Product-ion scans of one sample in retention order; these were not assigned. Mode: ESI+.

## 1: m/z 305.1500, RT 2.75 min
m/z       Abundance
101.9478  999
145.0161  830
154.8850  815
162.9099  984
189.0368  815
198.9149  815
199.0609  799
244.9189  892
262.9173  815
296.8771  753

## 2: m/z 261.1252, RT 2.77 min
m/z       Abundance
109.0983  773
127.8860  709
130.9607  886
142.0832  805
160.9093  870
175.9087  773
182.9813  999
220.8642  805
236.9375  822
258.9182  967

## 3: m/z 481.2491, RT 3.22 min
m/z       Abundance
166.9430  696
173.0773  683
243.8897  775
263.8636  696
322.0587  644
345.8294  828
346.3330  762
350.0243  775
364.3506  854
407.6698  999

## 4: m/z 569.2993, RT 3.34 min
m/z       Abundance
107.9683  899
373.8943  999
376.3882  983
378.8479  766
380.8494  816
386.8894  949
418.9785  932
467.1358  916
550.7418  783
563.7410  733

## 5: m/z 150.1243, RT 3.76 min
m/z       Abundance
106.0639  81
107.0726  160
115.0478  95
116.0575  98
118.0515  87
120.0795  347
121.0895  81
134.0981  456
135.1043  999
136.1054  180

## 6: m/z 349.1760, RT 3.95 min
m/z       Abundance
144.9322  571
155.0014  561
161.0935  510
172.9412  428
180.9275  469
197.8888  469
229.0694  652
241.9292  530
247.1483  999
284.8586  459

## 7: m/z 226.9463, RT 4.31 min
m/z       Abundance
101.9495  999
111.0778  212
121.0653  153
129.8923  176
140.9585  193
143.0336  212
144.9273  186
147.0458  163
165.0889  215
211.0056  157

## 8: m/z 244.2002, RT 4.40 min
m/z       Abundance
97.9900   449
116.9511  319
117.9628  208
124.9857  228
147.9135  182
157.0298  202
172.1122  472
173.1164  218
174.9254  189
244.2018  999

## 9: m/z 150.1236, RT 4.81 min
m/z       Abundance
93.0710   73
105.0680  71
106.0659  71
113.0076  56
120.0810  170
122.0968  105
134.0961  473
135.1035  999
136.1086  94
148.1098  48

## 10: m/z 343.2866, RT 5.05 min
m/z       Abundance
95.0827   155
97.9921   142
130.0195  161
183.1693  384
183.2103  174
186.8759  139
188.9165  163
206.9293  144
240.2326  999
279.2137  171

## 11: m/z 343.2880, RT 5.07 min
m/z       Abundance
95.0836   133
113.9340  161
148.9246  135
183.1727  164
188.9181  161
195.0629  206
212.9936  164
240.2331  999
241.2375  440
269.1463  161

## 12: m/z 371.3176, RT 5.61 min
m/z       Abundance
95.0940   146
163.1411  152
181.0856  138
233.8565  152
242.8713  135
246.9577  178
268.2646  999
269.2681  313
275.1250  138
329.1585  141

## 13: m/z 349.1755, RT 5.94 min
m/z       Abundance
139.0413  581
156.8948  473
167.0633  607
173.0820  621
206.9543  540
218.9006  567
232.9405  999
251.0898  810
316.8323  756
347.1656  702

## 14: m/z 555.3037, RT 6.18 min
m/z       Abundance
177.0280  52
233.0896  230
234.0945  50
289.1534  999
290.1560  199
291.1925  28
307.1645  35
308.1689  25

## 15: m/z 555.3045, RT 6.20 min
m/z       Abundance
120.9690  46
177.0287  38
233.0933  188
289.1534  999
290.1552  150
291.1532  73
291.1945  43
303.1469  32
307.1655  89
448.6700  34

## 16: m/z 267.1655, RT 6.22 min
m/z       Abundance
98.9842   999
100.9875  95
108.0447  120
126.9738  95
129.0160  86
135.0530  73
177.0666  98
233.8502  82
257.1277  109

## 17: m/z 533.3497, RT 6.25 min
m/z       Abundance
198.8899  461
220.9351  999
265.2106  653
267.1165  605
292.8994  480
310.8682  509
345.8706  509
377.7881  432
396.8770  557
486.2453  432

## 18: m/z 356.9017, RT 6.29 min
m/z       Abundance
210.9428  655
223.9393  478
238.1159  468
247.1147  478
252.1015  770
252.8985  551
256.9180  478
279.2277  676
291.1891  999
319.2264  468

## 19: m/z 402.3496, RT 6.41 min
m/z       Abundance
233.0900  148
234.0907  181
241.9044  129
283.2616  999
285.2718  158
328.1949  188
358.2409  188
381.2376  112
383.2375  129
400.2614  139

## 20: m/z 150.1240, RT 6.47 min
m/z       Abundance
94.0639   53
94.0836   27
103.0540  25
106.0635  40
108.0815  26
120.0807  184
132.0653  31
134.0958  488
135.1041  999
136.1069  97

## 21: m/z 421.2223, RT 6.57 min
m/z       Abundance
120.9657  160
146.9810  999
203.0444  145
221.0202  105
221.0553  724
222.0589  93
247.0636  102
297.1578  94
321.1423  769
322.1487  116

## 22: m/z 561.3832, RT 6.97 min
m/z       Abundance
181.1550  452
220.9287  461
224.9044  461
226.9476  504
252.8880  443
288.9243  999
314.0054  452
333.8107  443
502.3948  530
518.2922  443

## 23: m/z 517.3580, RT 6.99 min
m/z       Abundance
158.9604  947
174.9566  999
226.9532  912
282.9063  706
297.2330  861
324.8928  844
403.3124  792
405.2011  912
414.2935  844
455.2487  844

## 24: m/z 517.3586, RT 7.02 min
m/z       Abundance
140.0713  999
158.9685  684
195.0599  806
200.9482  841
226.9489  736
247.9560  806
248.1315  841
288.9406  771
297.2265  736
298.8998  701

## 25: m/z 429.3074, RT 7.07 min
m/z       Abundance
107.9641  790
109.0691  708
154.9295  592
158.9561  522
158.9755  755
186.0984  500
226.9477  999
311.2968  546
381.2104  557
394.0741  522

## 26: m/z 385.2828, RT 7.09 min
m/z       Abundance
207.1268  914
214.9209  661
249.9693  711
250.9394  948
324.3272  999
326.3410  643
327.1612  999
365.1868  643
373.2250  745
383.3314  678

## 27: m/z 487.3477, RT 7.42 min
m/z       Abundance
129.9923  999
158.9612  867
277.1556  793
298.8969  661
310.8609  720
321.1416  661
342.0721  661
350.8962  690
377.8067  808
421.2262  793

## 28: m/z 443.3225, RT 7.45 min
m/z       Abundance
107.9669  878
123.1151  863
209.0104  999
241.1163  772
243.0795  832
255.1153  802
269.1403  681
377.9774  908
396.0925  666
441.2869  666

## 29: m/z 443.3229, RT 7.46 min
m/z       Abundance
90.9807   585
107.9667  656
128.9578  742
137.1432  999
147.0079  671
150.9993  585
199.0813  656
318.8536  656
339.2339  599
395.2304  699

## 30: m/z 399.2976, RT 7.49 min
m/z       Abundance
126.0545  609
153.0116  563
159.1427  291
166.9413  473
194.9350  999
244.9645  354
287.1354  400
288.1278  409
311.2977  145
342.8804  354

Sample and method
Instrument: maXis
Study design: Scrapings from autonomous reef monitoring structures (ARMS) deployed around Papua New Guinea along a known pH gradient were profiled by LC-MS. The study aims to relate the metabolomes of the reef communities to the pH gradient.
Run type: blank
Method: maXis qTOF LC-MS
Study: Papua New Guinea pH gradient ARMS
